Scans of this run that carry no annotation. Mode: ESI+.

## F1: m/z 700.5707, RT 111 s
184.073,1.000;184.119,0.021
207.085,0.025;264.268,0.224
265.263,0.021;363.325,0.038
443.333,0.021;502.496,0.104
520.512,0.098;621.122,0.043
659.285,0.033;682.560,0.304
683.551,0.029;683.607,0.032

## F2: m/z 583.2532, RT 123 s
59.060,0.052;69.072,0.074
95.084,0.116;114.067,0.069
133.084,0.054;270.117,0.106
286.129,0.084;297.124,0.040
299.139,0.134;300.145,0.079
530.489,0.053;548.228,0.046
567.435,0.046;583.252,1.000

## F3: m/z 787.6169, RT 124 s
59.062,0.027;104.110,0.022
184.074,1.000;185.076,0.097
186.076,0.047;206.019,0.023
770.782,0.021

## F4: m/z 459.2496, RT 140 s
45.046,1.000;46.067,0.240
119.086,0.083;120.054,0.193
134.128,0.071;135.078,0.151
163.150,0.099;177.110,0.095
239.122,0.102;255.134,0.123
371.178,0.155;442.069,0.229
442.198,0.071;459.252,0.077

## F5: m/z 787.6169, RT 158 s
184.074,1.000;185.075,0.069

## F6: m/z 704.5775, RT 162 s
87.103,0.021;124.999,0.025
184.073,1.000;185.075,0.160
704.577,0.190

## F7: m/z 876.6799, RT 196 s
184.073,0.908;876.680,1.000

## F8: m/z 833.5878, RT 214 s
184.073,1.000;185.077,0.025
833.588,0.370

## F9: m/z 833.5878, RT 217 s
184.073,1.000;185.076,0.032
833.586,0.423

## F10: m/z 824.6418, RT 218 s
86.096,0.042;124.997,0.023
184.073,1.000;185.076,0.053
766.556,0.027;824.639,0.912

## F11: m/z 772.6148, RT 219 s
86.096,0.021;125.003,0.022
184.073,1.000;185.076,0.096
772.615,0.769

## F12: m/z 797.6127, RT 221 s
86.097,0.021;184.074,1.000
185.078,0.135;797.602,0.609

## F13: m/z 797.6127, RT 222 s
86.098,0.020;184.073,1.000
185.075,0.090;797.605,0.573

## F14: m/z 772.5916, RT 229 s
184.073,1.000;772.588,0.790

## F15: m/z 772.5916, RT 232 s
184.073,1.000;185.077,0.040
772.586,0.902

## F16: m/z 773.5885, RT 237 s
184.073,1.000;185.077,0.082
773.588,0.826

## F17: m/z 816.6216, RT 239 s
184.073,0.560;758.570,1.000
759.572,0.202

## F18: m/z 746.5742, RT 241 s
184.073,1.000;185.076,0.053
746.574,0.646

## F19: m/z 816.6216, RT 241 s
184.073,0.366;758.568,1.000
759.572,0.211

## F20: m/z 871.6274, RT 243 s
184.073,0.188;758.569,1.000
759.572,0.186

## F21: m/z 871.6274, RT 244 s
184.074,0.220;758.569,1.000
759.572,0.170

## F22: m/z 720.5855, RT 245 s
184.073,1.000

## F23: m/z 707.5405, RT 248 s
45.045,0.021;184.073,1.000
185.076,0.165;186.078,0.029
707.540,0.770

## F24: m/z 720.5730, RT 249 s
59.061,0.029;184.073,1.000
185.076,0.032;720.569,0.359

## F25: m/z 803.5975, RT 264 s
184.073,0.678;185.078,0.089
673.514,0.022;745.561,0.031
785.587,1.000;786.590,0.139
803.589,0.093

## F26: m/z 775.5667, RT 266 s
59.061,0.021;184.073,0.640
185.077,0.070;757.556,1.000
758.558,0.109;775.563,0.049

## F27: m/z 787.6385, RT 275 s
86.096,0.036;184.073,1.000
185.078,0.035;186.072,0.042

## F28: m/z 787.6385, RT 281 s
184.073,1.000;185.078,0.095
529.037,0.021;661.708,0.022

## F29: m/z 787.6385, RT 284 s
59.060,0.029;60.065,0.031
104.107,0.028;124.999,0.028
184.073,1.000;185.075,0.056
211.089,0.021

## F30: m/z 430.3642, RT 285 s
45.045,1.000;59.048,0.075
59.060,0.192;86.097,0.042
89.058,0.059;101.057,0.031
132.078,0.029;133.084,0.032
165.087,0.040;185.151,0.121
225.132,0.034;287.201,0.044
311.292,0.034;388.091,0.050

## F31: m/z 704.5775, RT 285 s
45.045,0.035;86.097,0.021
109.062,0.021;184.073,1.000
185.077,0.104;186.079,0.023
704.578,0.177

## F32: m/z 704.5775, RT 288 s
184.073,1.000;185.077,0.267
186.075,0.023;686.571,0.020
704.577,0.276

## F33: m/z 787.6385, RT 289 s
109.101,0.027;184.073,1.000
185.076,0.029;197.117,0.023
266.050,0.022

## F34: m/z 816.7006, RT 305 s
82.074,0.027;86.096,0.050
104.110,0.024;184.073,1.000
185.075,0.191;758.568,0.032
759.563,0.025;780.540,0.021
816.703,0.547

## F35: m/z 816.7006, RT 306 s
124.998,0.028;184.073,1.000
185.076,0.192;540.390,0.020
758.565,0.118;816.702,0.593

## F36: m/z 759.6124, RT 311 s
86.096,0.059;104.107,0.021
184.073,1.000;185.076,0.030

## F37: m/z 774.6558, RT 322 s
184.073,1.000;185.077,0.129
774.656,0.352

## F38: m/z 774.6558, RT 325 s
184.073,1.000;185.077,0.143
774.656,0.357

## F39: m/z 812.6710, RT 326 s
184.073,1.000;185.077,0.036
812.673,0.157

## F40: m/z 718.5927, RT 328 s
184.073,1.000;185.077,0.139
718.593,0.245

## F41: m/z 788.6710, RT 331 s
184.073,1.000;185.076,0.116
788.671,0.379

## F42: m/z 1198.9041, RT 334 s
184.074,0.182;185.788,0.022
496.334,0.074;502.582,0.017
675.523,0.006;680.413,0.040
680.440,0.010;697.502,0.081
703.579,0.100;704.009,0.015
725.559,0.023;742.528,0.034
1168.744,0.052;1198.898,1.000

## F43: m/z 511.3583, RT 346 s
45.032,0.021;89.059,0.058
104.107,0.039;124.999,0.023
133.084,0.039;177.113,0.031
184.074,1.000;185.076,0.225
185.187,0.020;327.207,0.020
339.292,0.035;493.343,0.063
511.360,0.131

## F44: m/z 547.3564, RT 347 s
59.059,0.028;86.096,0.055
87.099,0.087;104.107,0.795
105.110,0.230;115.075,0.022
184.073,0.699;185.076,0.116
225.032,0.040;285.113,0.043
488.284,0.032;529.349,0.127
530.358,0.045;547.356,1.000

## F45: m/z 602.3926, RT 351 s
104.107,0.260;184.073,0.141
526.328,0.049;544.341,1.000
545.342,0.152

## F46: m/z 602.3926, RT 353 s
104.107,0.197;184.074,0.130
526.331,0.044;544.339,1.000
545.342,0.182

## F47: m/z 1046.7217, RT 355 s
86.098,0.008;104.107,0.059
184.073,0.037;506.359,0.006
522.357,0.057;523.356,0.049
524.370,0.135;525.370,0.050
538.383,0.007;625.454,0.010
626.457,0.007;627.470,0.014
628.474,0.007;1046.719,1.000

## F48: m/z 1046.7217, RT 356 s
104.106,0.080;184.071,0.031
506.363,0.009;522.354,0.058
523.359,0.055;524.369,0.112
525.371,0.050;526.372,0.010
626.454,0.006;627.470,0.007
628.470,0.013;1046.719,1.000

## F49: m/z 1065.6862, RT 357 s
104.107,0.102;105.111,0.018
184.076,0.022;485.264,0.015
520.335,0.065;522.355,0.022
524.362,0.010;534.348,0.015
544.337,0.062;545.337,0.010
546.350,0.058;711.405,0.022
1063.721,0.023;1065.683,1.000

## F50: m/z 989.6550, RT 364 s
104.107,0.086;107.083,0.017
184.072,0.047;217.995,0.023
476.311,0.012;494.006,0.009
494.325,0.144;495.322,0.012
496.338,0.105;497.336,0.010
518.315,0.008;597.419,0.014
599.435,0.016;989.656,1.000

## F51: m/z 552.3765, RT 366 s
45.044,0.033;59.059,0.049
60.082,0.041;104.106,0.249
105.105,0.078;117.090,0.032
124.997,0.048;184.073,0.378
288.102,0.076;295.190,0.049
476.311,0.064;494.324,1.000
494.559,0.034;495.319,0.134

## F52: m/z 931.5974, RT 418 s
45.043,0.435;59.061,1.000
59.083,0.069;285.139,0.168
286.994,0.129;524.442,0.147
627.535,0.229;627.564,0.069
654.566,0.515;706.421,0.332
706.492,0.031

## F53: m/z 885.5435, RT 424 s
43.056,0.217;67.055,0.116
189.130,0.075;243.210,0.031
257.223,0.037;267.210,0.112
283.018,0.160;285.218,0.182
341.248,0.115;341.302,0.344
408.286,0.026;625.519,1.000
626.523,0.314;885.544,0.727

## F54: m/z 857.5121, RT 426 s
283.015,0.608;283.082,0.013
523.414,0.045;555.291,0.150
575.496,0.151;595.653,0.123
597.486,0.224;812.156,0.014
857.514,1.000

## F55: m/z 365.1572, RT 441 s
85.064,0.132;124.111,0.096
365.159,1.000

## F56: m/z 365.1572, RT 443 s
67.042,0.108;71.086,0.159
89.058,0.054;125.094,0.385
133.083,0.027;187.129,0.245
187.174,0.018;232.076,0.212
305.236,0.034;365.157,1.000

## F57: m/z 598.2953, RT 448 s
45.045,0.057;184.075,1.000
184.123,0.032;260.763,0.033
262.754,0.028;428.212,0.083
539.710,0.101;580.103,0.095
598.300,0.336

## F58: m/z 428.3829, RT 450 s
45.045,0.302;59.060,1.000
89.059,0.149;94.071,0.113
135.077,0.059;283.180,0.067
291.226,0.042;309.274,0.039
376.295,0.059;410.165,0.064

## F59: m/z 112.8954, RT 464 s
43.019,1.000;43.043,0.066
43.065,0.021;55.053,0.090
69.008,0.177;83.062,0.261
95.050,0.246

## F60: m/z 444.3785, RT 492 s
44.037,0.074;59.061,1.000
60.063,0.185;86.094,0.040
133.084,0.098;149.130,0.033
176.065,0.130;193.045,0.038
320.261,0.063;387.131,0.118

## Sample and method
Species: Homo sapiens
MS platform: 6545 Q-TOF LC/MS
Dose: 2 uL injection
Study: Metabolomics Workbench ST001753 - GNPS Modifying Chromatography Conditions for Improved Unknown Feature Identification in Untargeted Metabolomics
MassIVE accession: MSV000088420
